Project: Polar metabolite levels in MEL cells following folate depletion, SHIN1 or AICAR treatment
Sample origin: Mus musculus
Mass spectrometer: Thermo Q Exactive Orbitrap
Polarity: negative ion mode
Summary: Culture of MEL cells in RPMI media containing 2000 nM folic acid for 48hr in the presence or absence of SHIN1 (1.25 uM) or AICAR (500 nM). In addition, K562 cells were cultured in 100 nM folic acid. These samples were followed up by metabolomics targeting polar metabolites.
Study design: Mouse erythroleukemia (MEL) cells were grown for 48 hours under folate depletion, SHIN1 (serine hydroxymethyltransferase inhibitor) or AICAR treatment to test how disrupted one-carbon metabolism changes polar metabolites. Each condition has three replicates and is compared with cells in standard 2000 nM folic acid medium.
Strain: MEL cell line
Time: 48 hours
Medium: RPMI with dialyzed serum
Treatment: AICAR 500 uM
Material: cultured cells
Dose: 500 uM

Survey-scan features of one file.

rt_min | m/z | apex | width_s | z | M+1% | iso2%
3.36 | 551.105 | 7.8e4 | 7 | - | - | -
3.39 | 136.033 | 7.1e5 | 6 | - | - | -
3.39 | 253.019 | 1.9e5 | 24 | - | - | -
3.39 | 345.063 | 1.7e5 | 11 | - | - | -
3.39 | 420.078 | 1.5e5 | 10 | - | - | -
3.39 | 100.016 | 9.5e4 | 17 | - | - | -
3.41 | 75.009 | 7.8e5 | 6 | - | - | -
3.41 | 121.040 | 4.9e5 | 7 | - | - | -
3.41 | 166.998 | 1.6e5 | 19 | - | - | -
3.41 | 86.025 | 1.4e5 | 23 | - | - | -
3.41 | 277.056 | 1.1e5 | 51 | - | - | -
3.41 | 360.074 | 8.3e4 | 16 | - | - | -
3.43 | 82.030 | 2.4e5 | 27 | - | - | -
3.43 | 124.051 | 2.4e5 | 13 | - | - | -
3.43 | 290.944 | 2.3e5 | 16 | - | - | -
3.43 | 247.026 | 1.6e5 | 19 | - | - | -
3.43 | 321.082 | 1.6e5 | 20 | - | - | -
3.43 | 187.036 | 1.6e5 | 20 | - | - | -
3.43 | 191.010 | 7.3e4 | 23 | - | - | -
3.43 | 250.046 | 7.1e4 | 20 | - | - | -
3.43 | 275.058 | 7.0e4 | 14 | - | - | -
3.46 | 163.025 | 4.9e5 | 76 | - | - | -
3.46 | 230.030 | 4.4e5 | 19 | - | - | -
3.46 | 158.046 | 3.2e5 | 29 | - | - | -
3.46 | 138.019 | 2.8e5 | 13 | - | - | -
3.46 | 293.068 | 2.5e5 | 20 | - | - | -
3.46 | 277.073 | 1.8e5 | 16 | - | - | -
3.46 | 168.954 | 1.1e5 | 19 | - | - | -
3.46 | 303.072 | 9.0e4 | 19 | - | - | -
3.46 | 234.025 | 8.2e4 | 26 | - | - | -
3.46 | 286.104 | 7.3e4 | 13 | - | - | -
3.48 | 72.993 | 1.1e6 | 16 | - | - | -
3.48 | 91.040 | 9.2e5 | 20 | - | - | -
3.48 | 408.095 | 8.8e5 | 18 | 1 | 21 | -
3.48 | 405.028 | 8.0e5 | 20 | 1 | 13 | -
3.48 | 152.980 | 7.5e5 | 23 | - | - | -
3.48 | 151.051 | 5.6e5 | 30 | - | - | -
3.48 | 127.999 | 3.7e5 | 26 | - | - | -
3.48 | 365.036 | 3.7e5 | 31 | 1 | 13 | -
3.48 | 77.024 | 3.5e5 | 17 | - | - | -
